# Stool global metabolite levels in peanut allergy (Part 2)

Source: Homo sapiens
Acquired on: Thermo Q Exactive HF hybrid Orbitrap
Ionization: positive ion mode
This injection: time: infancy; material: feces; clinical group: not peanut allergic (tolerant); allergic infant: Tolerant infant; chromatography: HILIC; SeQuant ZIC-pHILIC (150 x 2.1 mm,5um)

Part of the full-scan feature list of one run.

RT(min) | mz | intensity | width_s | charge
3.23 | 247.1734 | 9.6e4 | 7 | -
3.23 | 88.0222 | 9.5e4 | 13 | -
3.25 | 211.1333 | 3.7e5 | 30 | -
3.25 | 353.2307 | 3.1e5 | 15 | -
3.25 | 333.2625 | 2.8e5 | 17 | -
3.25 | 185.0813 | 2.6e5 | 12 | -
3.25 | 408.3130 | 1.8e5 | 17 | 1
3.25 | 408.3090 | 1.7e5 | 18 | 1
3.25 | 331.2470 | 1.4e5 | 22 | -
3.25 | 250.1450 | 1.4e5 | 15 | -
3.25 | 344.2561 | 1.4e5 | 10 | -
3.25 | 221.1537 | 1.3e5 | 49 | -
3.25 | 223.1334 | 1.3e5 | 15 | -
3.25 | 95.0863 | 1.3e5 | 14 | -
3.25 | 230.1472 | 1.2e5 | 10 | -
3.25 | 325.2009 | 1.1e5 | 33 | -
3.25 | 374.2894 | 1.1e5 | 38 | -
3.25 | 416.2647 | 9.9e4 | 20 | -
3.25 | 147.1173 | 9.6e4 | 45 | -
3.25 | 214.1573 | 8.2e4 | 9 | -
3.27 | 193.0864 | 3.6e5 | 15 | -
3.27 | 440.2301 | 3.5e5 | 14 | 1
3.27 | 333.2646 | 3.5e5 | 14 | -
3.27 | 238.1077 | 2.4e5 | 12 | -
3.27 | 589.3017 | 2.3e5 | 18 | 1
3.27 | 197.1177 | 1.6e5 | 17 | -
3.27 | 352.1193 | 1.6e5 | 10 | -
3.27 | 344.2539 | 1.5e5 | 15 | -
3.27 | 590.3025 | 1.1e5 | 9 | -
3.27 | 256.1901 | 1.0e5 | 25 | -
3.27 | 264.1797 | 9.0e4 | 16 | -
3.27 | 90.0920 | 9.0e4 | 18 | -
3.30 | 440.2263 | 3.6e5 | 15 | 1
3.30 | 520.3325 | 3.2e5 | 12 | 1
3.30 | 378.1562 | 3.2e5 | 14 | 1
3.30 | 422.3129 | 2.8e5 | 12 | 1
3.30 | 382.1303 | 2.5e5 | 14 | -
3.30 | 382.1337 | 2.3e5 | 14 | -
3.30 | 250.1433 | 1.6e5 | 26 | -
3.30 | 331.2495 | 1.6e5 | 28 | -
3.30 | 221.1905 | 1.5e5 | 20 | -
3.30 | 237.1489 | 1.5e5 | 40 | -
3.30 | 564.3582 | 1.3e5 | 17 | -
3.30 | 427.2690 | 1.3e5 | 15 | -
3.30 | 241.1807 | 1.1e5 | 9 | -
3.30 | 364.1773 | 1.0e5 | 15 | -
3.30 | 219.1383 | 9.7e4 | 21 | -
3.30 | 213.2154 | 9.5e4 | 9 | -
3.30 | 440.3354 | 9.4e4 | 23 | -
3.30 | 466.3508 | 9.4e4 | 15 | -
3.33 | 378.1534 | 3.0e5 | 14 | 1
3.33 | 422.3094 | 2.5e5 | 20 | 1
3.33 | 244.1914 | 2.3e5 | 11 | -
3.33 | 485.2711 | 1.7e5 | 12 | -
3.33 | 253.1807 | 1.5e5 | 20 | -
3.33 | 352.1233 | 1.4e5 | 12 | -
3.33 | 256.1915 | 1.2e5 | 18 | -
3.33 | 328.2319 | 1.2e5 | 10 | -
3.33 | 364.2212 | 1.1e5 | 12 | -
3.33 | 555.3087 | 1.0e5 | 11 | -
3.33 | 364.1737 | 1.0e5 | 15 | -
3.33 | 427.2655 | 1.0e5 | 15 | -
3.33 | 441.2294 | 9.7e4 | 10 | -
3.33 | 328.2346 | 9.6e4 | 11 | -
3.33 | 454.3874 | 9.5e4 | 20 | -
3.33 | 422.2879 | 8.6e4 | 11 | -
3.33 | 282.0719 | 8.2e4 | 8 | -
3.35 | 595.3485 | 3.1e5 | 12 | -
3.35 | 335.1607 | 3.1e5 | 11 | 1
3.35 | 243.1699 | 2.8e5 | 14 | -
3.35 | 468.3664 | 2.6e5 | 17 | 1
3.35 | 244.1904 | 2.4e5 | 12 | -
3.35 | 162.0917 | 1.9e5 | 20 | -
3.35 | 454.3509 | 1.6e5 | 17 | 1
3.35 | 207.1383 | 1.5e5 | 30 | -
3.35 | 235.1701 | 1.5e5 | 21 | -
3.35 | 347.2603 | 1.4e5 | 11 | -
3.35 | 321.1440 | 1.2e5 | 12 | -
3.35 | 360.2399 | 1.2e5 | 26 | -
3.35 | 440.3398 | 1.2e5 | 14 | -
3.35 | 284.2059 | 1.1e5 | 15 | -
3.35 | 239.2007 | 1.1e5 | 19 | -
3.35 | 477.3079 | 1.1e5 | 9 | -
3.35 | 288.2182 | 9.3e4 | 18 | -
3.35 | 303.1715 | 9.2e4 | 8 | -
3.35 | 324.0834 | 8.9e4 | 9 | -
3.37 | 334.1638 | 5.9e5 | 14 | -
3.37 | 593.3360 | 4.2e5 | 14 | 1
3.37 | 184.1335 | 3.4e5 | 9 | -
3.37 | 273.1801 | 2.0e5 | 11 | -
3.37 | 330.2402 | 1.5e5 | 11 | -
3.37 | 485.2659 | 1.4e5 | 17 | -
3.37 | 137.0601 | 1.2e5 | 21 | -
3.37 | 253.1793 | 1.2e5 | 35 | -
3.37 | 355.1649 | 1.2e5 | 13 | -
3.37 | 214.1440 | 1.2e5 | 34 | -
3.37 | 453.3568 | 1.1e5 | 14 | -
3.37 | 469.3700 | 1.0e5 | 12 | -
3.37 | 103.1236 | 9.8e4 | 11 | -
3.37 | 303.1701 | 9.4e4 | 29 | -
